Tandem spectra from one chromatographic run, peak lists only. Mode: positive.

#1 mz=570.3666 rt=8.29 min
[570.367,100],
[133.086,5],
[333.189,4]

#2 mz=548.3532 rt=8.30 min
[548.353,100]

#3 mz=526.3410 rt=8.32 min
[526.340,100]

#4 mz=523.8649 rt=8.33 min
[133.088,100],
[166.089,55]

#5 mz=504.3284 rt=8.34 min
[504.328,100],
[504.828,70]

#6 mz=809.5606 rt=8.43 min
[809.561,100],
[365.106,4]

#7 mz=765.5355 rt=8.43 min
[765.535,100],
[184.077,1]

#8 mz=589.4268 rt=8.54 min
[589.428,100],
[587.549,35]

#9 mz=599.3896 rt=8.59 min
[599.387,100],
[599.889,72],
[599.472,3],
[599.545,3]

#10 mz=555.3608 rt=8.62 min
[555.362,100],
[553.251,9]

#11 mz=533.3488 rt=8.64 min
[533.349,100],
[135.002,3]

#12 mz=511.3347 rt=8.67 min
[511.335,100]

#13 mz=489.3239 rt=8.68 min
[489.323,100]

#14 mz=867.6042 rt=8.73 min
[867.603,100],
[867.477,2]

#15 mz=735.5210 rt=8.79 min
[735.523,100],
[184.076,6],
[365.107,3]

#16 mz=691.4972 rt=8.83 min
[691.495,100]

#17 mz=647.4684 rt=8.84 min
[647.471,100],
[135.002,3]

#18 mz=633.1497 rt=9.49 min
[633.150,100],
[224.065,4],
[357.069,3],
[225.051,2],
[356.068,2],
[355.065,2],
[286.011,2],
[285.006,1],
[359.026,1],
[301.057,1],
[227.041,1],
[287.013,1]

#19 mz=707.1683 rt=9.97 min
[707.168,100],
[365.099,5]

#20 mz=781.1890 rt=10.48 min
[781.186,100],
[355.069,9],
[295.900,4]

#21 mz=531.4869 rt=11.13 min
[531.487,100],
[365.108,16],
[135.002,5],
[132.988,4]

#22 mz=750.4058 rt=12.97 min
[709.381,100],
[710.382,47],
[711.379,45],
[712.379,15],
[317.884,9],
[295.893,7],
[135.005,5],
[365.100,5],
[152.965,5]

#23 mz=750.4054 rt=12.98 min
[709.382,100],
[711.379,60],
[710.386,52],
[712.382,19],
[152.967,8],
[135.002,7],
[295.899,5],
[713.396,5],
[216.004,5]

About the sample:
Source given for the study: food metagenome
Instrument: maXis
Preparation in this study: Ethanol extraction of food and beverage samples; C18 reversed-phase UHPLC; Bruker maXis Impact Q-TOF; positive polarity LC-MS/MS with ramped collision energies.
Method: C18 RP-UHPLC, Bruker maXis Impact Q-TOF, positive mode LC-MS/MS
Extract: ethanol
Material: food and beverage
Study: Global Foodomics dataset 3500
Repository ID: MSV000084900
